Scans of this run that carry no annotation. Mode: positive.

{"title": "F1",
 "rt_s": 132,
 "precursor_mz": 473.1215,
 "MZ": [316.0635,315.0622,301.0715,298.0508,297.0515,287.0702,283.0606,280.0456,279.0410,269.0569,251.0439,195.0882,102.9718,84.9605],
 "abundance": [9,64,5,9,100,4,7,5,35,4,4,21,7,52]}

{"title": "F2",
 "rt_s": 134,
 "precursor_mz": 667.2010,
 "MZ": [622.0286,491.1358,474.1194,473.1203,317.0612,316.0656,315.0616,299.0543,298.0542,297.0514,280.0412,279.0412,195.0868,84.9605],
 "abundance": [10,4,3,13,3,9,84,3,11,100,7,37,11,9]}

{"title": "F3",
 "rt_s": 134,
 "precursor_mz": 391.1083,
 "MZ": [196.0914,195.0875,138.0664],
 "abundance": [10,100,11]}

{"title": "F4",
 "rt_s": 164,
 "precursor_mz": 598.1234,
 "MZ": [483.0637,465.0537,450.0857,449.0859,431.0721,409.0949,313.0682,311.0531,299.0539,297.0369,291.0815,289.0711,287.0590,275.0492,271.0605,257.0414,247.0579,205.0445,163.0389,139.0399,127.0397,123.0450],
 "abundance": [15,15,18,100,41,28,26,51,21,14,21,23,26,25,19,22,31,12,18,57,27,21]}

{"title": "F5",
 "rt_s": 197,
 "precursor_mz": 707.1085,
 "MZ": [685.0692,667.0584,547.0427,533.0576,515.0524,497.0341,479.0238,383.0271,377.0179,363.0391,345.0299,327.0166,290.0728,289.0710,249.1100,205.0482,179.0691,163.0400,153.0175,151.0404,140.0417,139.0391],
 "abundance": [12,8,6,6,16,9,8,6,10,16,19,10,11,77,47,11,6,16,6,9,10,100]}

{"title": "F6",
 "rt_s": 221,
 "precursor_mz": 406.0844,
 "MZ": [395.0293,378.0271,377.0179,359.0066,340.9967,305.0551,304.0536,303.0496,287.0413,261.0322,253.0326,238.0320,237.0274,219.0177,201.0068,198.0193,192.0445,170.9958,143.0009,110.9765,98.9750,97.0299],
 "abundance": [6,3,13,5,4,4,20,100,3,3,3,3,15,17,8,3,4,6,4,3,3,3]}

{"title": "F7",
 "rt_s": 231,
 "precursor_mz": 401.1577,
 "MZ": [401.1583,379.0370,361.0243,343.0109,289.0564,288.0576,287.0545,231.0498,219.0191,205.0794,204.0773,202.0118,201.0105,177.0051,163.0405,159.0250,153.0529,145.0518,127.0370,121.0272,109.0273],
 "abundance": [100,4,5,4,5,19,33,4,10,3,30,4,5,4,4,4,4,4,7,5,5]}

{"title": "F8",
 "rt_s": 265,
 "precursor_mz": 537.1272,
 "MZ": [464.0988,398.0793,395.0290,377.0193,365.0697,359.0083,347.0533,340.9952,329.0597,313.0746,304.0516,303.0469,297.1121,219.1031,189.0918,177.0544,163.0745,151.0739,148.0456,147.0439,137.0603,119.0498],
 "abundance": [7,5,17,21,6,8,7,6,6,11,7,11,11,8,10,5,13,6,8,100,34,10]}

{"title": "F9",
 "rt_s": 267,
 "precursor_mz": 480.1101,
 "MZ": [477.2285,317.0916,147.0445,139.0380],
 "abundance": [5,9,100,12]}

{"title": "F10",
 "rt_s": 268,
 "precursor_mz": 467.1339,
 "MZ": [377.0198,359.0069,303.0880,148.0474,147.0446,139.0403,120.0516,119.0501,95.0532,93.0708],
 "abundance": [3,2,6,11,100,4,3,9,2,2]}

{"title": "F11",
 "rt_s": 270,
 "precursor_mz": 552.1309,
 "MZ": [491.1071,449.1094,377.0161,365.0752,347.0696,329.0529,325.0602,305.0581,304.0563,303.0507,301.1194,273.0323,237.0258,233.0442,227.0241,219.0212,201.0094,183.0466,148.0453,147.0441,119.0483,85.0300],
 "abundance": [11,5,6,17,7,6,7,6,5,30,11,4,6,5,6,11,7,4,6,100,10,7]}

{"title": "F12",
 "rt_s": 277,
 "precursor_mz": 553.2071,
 "MZ": [335.0959,289.0695,247.0568,205.0478,184.0752,167.0713,163.0376,151.0393,147.0461,139.0397,135.0824],
 "abundance": [14,7,7,9,6,15,7,16,7,100,9]}

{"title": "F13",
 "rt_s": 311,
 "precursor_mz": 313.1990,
 "MZ": [313.1991,311.2559,271.1534,149.0605],
 "abundance": [100,5,15,11]}

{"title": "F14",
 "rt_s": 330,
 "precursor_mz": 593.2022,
 "MZ": [423.1846,321.0662,320.0901,319.0828,302.0797,301.0726,301.0125,289.0776,283.0595,273.1434,259.0593,203.0353,175.0404,164.0454,163.0396,154.0228,153.0188,152.0433,151.0388,139.0390,135.1155,135.0412],
 "abundance": [5,5,10,63,16,100,5,7,10,5,10,4,25,6,60,5,41,6,66,77,6,4]}

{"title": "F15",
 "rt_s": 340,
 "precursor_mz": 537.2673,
 "MZ": [537.2665,405.2258,383.1040,333.0804,319.0807,317.0802,185.0798,184.0737],
 "abundance": [100,3,4,10,2,2,2,19]}

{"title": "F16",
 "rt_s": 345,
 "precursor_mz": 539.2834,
 "MZ": [539.2833,519.3320,518.3250,423.2059,337.0956,336.0973,335.0937,334.0828,333.0801,309.0461,291.0313,195.0841,189.0037,185.0807,184.0732,125.0013,121.1014,104.1075],
 "abundance": [100,3,5,2,2,12,88,10,66,2,3,2,2,4,42,2,3,3]}

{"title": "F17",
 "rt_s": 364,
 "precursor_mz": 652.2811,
 "MZ": [625.1654,569.0993,497.0868,439.0751,437.3459,419.3159,407.3325,395.0492,389.3237,377.0385,337.2335,335.0292,319.0382,305.0830,279.0356,249.0283,229.1636,191.1785,187.1141,185.1374,131.0491,95.0854],
 "abundance": [26,22,17,23,31,26,18,41,21,65,100,34,20,28,22,24,19,22,25,21,81,19]}

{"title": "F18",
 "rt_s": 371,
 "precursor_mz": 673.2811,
 "MZ": [661.1464,660.1384,660.0972,659.1340,625.1666,497.0768,419.3331,395.0532,389.3244,377.0395,335.0318,309.0454,305.0812,301.0233,291.0395,279.0357,261.0280,211.1467,197.1386,185.1334,132.0535,131.0496],
 "abundance": [7,15,7,87,13,10,11,10,8,12,15,8,12,10,7,10,9,8,10,8,14,100]}

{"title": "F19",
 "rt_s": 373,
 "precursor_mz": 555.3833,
 "MZ": [407.3336,133.1005,132.0538,131.0494,103.0547],
 "abundance": [3,3,11,100,11]}

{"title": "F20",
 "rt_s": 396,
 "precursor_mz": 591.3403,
 "MZ": [573.3396,555.3272,454.2523,426.2644,367.2174,341.2472,340.2338,339.2271,314.2536,313.2487,295.2406,261.0889,233.0941,207.1136,199.2269,198.2231,147.0637,146.0605,120.0812,118.0663,115.0464],
 "abundance": [8,7,7,5,6,8,9,35,6,43,5,14,9,26,19,88,13,100,25,19,6]}

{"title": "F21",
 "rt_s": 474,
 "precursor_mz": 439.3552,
 "MZ": [439.3574,220.1767,219.1747,205.1583,201.1655,191.1807,177.1650,175.1486,174.1402,173.1310,147.1161,145.1028,125.0977,124.0822,123.0823,121.0985],
 "abundance": [11,14,100,9,39,7,6,9,6,5,16,13,5,5,30,9]}

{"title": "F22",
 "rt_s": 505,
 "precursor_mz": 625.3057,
 "MZ": [623.0314,622.0290,558.0172,541.0058,540.0048,477.9878,475.9931,455.9861,413.9811,393.9706],
 "abundance": [28,100,5,2,12,5,2,2,2,2]}

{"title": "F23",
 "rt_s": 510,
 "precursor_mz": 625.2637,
 "MZ": [625.2661,623.0322,622.0284,565.2455,558.0177,540.0055,538.2568,477.9881,475.9948,455.9882,393.9698],
 "abundance": [6,27,100,2,5,11,2,5,3,2,2]}

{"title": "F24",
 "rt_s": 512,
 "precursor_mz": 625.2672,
 "MZ": [623.0316,622.0283,558.0177,541.0067,540.0056,477.9890,475.9928,415.9714,393.9703],
 "abundance": [25,100,5,2,12,5,3,2,2]}

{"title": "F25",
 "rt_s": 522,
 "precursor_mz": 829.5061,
 "MZ": [829.5074,551.2728,520.3044,519.2958,333.2018,184.0729],
 "abundance": [100,3,2,6,3,6]}

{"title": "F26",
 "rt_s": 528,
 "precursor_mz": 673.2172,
 "MZ": [637.2395,606.2161,605.2162,595.1605,593.2811,571.2092,563.2261,562.2253,561.2249,541.2454,540.2455,539.2438],
 "abundance": [9,9,24,14,6,10,8,39,100,6,13,46]}

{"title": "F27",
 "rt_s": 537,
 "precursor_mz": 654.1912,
 "MZ": [616.2603,597.1701,596.1663,595.1757,594.1693,540.2465,539.2393,496.1531,494.1547,195.0839],
 "abundance": [4,7,43,36,100,21,44,9,14,5]}

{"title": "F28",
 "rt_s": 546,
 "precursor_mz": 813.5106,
 "MZ": [813.5124,592.5010,591.4911,535.2867,521.2911,520.2960,519.2919,335.2584,313.2735,185.0809,184.0732],
 "abundance": [100,1,3,7,1,2,9,2,3,2,20]}

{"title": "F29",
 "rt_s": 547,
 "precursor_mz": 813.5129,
 "MZ": [813.5112,811.5018,591.4993,536.2934,535.2901,520.2991,519.2986,313.2743,185.0733,184.0738],
 "abundance": [100,3,4,4,3,4,7,3,3,45]}

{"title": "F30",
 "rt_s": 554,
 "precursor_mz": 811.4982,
 "MZ": [811.4980,533.2656,520.2957,519.2903,313.2741,184.0738],
 "abundance": [100,5,4,8,7,35]}

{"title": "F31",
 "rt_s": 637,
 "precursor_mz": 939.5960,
 "MZ": [939.6026,683.3618,575.5129],
 "abundance": [100,5,3]}

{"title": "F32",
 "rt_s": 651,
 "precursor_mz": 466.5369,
 "MZ": [466.5347,332.0931,290.5587],
 "abundance": [100,4,3]}

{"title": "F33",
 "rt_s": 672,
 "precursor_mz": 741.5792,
 "MZ": [741.5819,739.5697,600.5071,599.5054,334.2075,333.2029,331.1881],
 "abundance": [100,6,8,21,6,40,5]}

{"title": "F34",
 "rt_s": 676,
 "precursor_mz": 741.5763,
 "MZ": [741.5793,739.5613,600.5078,599.5076,337.2753,335.2154,334.2128,333.2039,331.1859],
 "abundance": [100,15,10,33,5,6,12,51,7]}

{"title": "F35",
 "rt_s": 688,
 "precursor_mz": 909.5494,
 "MZ": [909.5512,633.2589,632.2548,631.2534,631.1520,614.2502,613.2421,588.2631,587.2634,582.2087,581.2159,569.2599,557.2369,556.2403,555.2374,538.2313,537.2257,511.2462],
 "abundance": [100,6,39,94,2,6,10,6,11,4,12,2,2,7,18,9,16,2]}

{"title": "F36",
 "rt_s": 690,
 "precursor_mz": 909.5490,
 "MZ": [909.5495,633.2579,632.2571,631.2523,614.2451,613.2440,599.2291,588.2582,587.2598,582.2217,581.2191,571.2308,557.2335,556.2421,555.2371,539.2324,538.2291,537.2263],
 "abundance": [100,8,40,92,5,11,3,3,12,4,8,3,2,6,15,2,5,17]}

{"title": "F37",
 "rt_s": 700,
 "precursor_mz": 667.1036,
 "MZ": [667.1063,409.2653],
 "abundance": [100,5]}

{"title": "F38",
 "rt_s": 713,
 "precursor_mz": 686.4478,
 "MZ": [686.4498,684.5411,683.5437,683.4359,671.4500,670.7901,533.3233,359.2068,275.1617],
 "abundance": [100,9,8,6,6,6,5,5,8]}

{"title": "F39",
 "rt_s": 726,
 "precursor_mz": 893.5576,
 "MZ": [893.5562,617.2573,616.2640,615.2556,614.2559,583.2317,541.2473,540.2445,539.2423,538.2283],
 "abundance": [45,3,14,28,3,4,9,40,100,2]}

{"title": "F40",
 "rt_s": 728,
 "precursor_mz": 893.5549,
 "MZ": [893.5558,617.2641,616.2599,615.2571,614.2546,583.2328,541.2517,540.2450,539.2407],
 "abundance": [41,2,13,27,3,3,7,35,100]}

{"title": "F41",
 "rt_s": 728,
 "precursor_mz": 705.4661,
 "MZ": [705.4645,690.7991,690.4631,591.3782,568.3682,533.3257,423.2657],
 "abundance": [100,7,7,7,7,8,6]}

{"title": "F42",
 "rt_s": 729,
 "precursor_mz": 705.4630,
 "MZ": [705.4628,690.7985,690.4584,533.3324,475.2856],
 "abundance": [100,7,13,7,9]}

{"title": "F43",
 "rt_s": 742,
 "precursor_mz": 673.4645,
 "MZ": [607.4785,606.4781,605.4763,439.3808,405.2958,383.3180,109.1016,90.9762],
 "abundance": [5,36,100,9,12,7,4,4]}

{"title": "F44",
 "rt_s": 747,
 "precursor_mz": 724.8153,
 "MZ": [724.8127,722.5304,721.5564,710.1378,709.4780,686.4340,685.4391,591.3711,510.3239,417.2440,317.2066,226.9549,87.0475],
 "abundance": [100,10,13,11,12,12,14,8,9,9,8,11,9]}

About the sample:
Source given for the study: food metagenome
Instrument: maXis
Study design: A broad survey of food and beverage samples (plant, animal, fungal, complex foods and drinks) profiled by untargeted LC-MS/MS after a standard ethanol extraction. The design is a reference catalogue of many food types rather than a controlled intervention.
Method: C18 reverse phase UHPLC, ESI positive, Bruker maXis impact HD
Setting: solid material, frozen
Material: Tea_oolong
Extract: ethanol-water (19:1)
Food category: food_source_plant
Dataset: GFOP - Food - Beverage - Data set 1
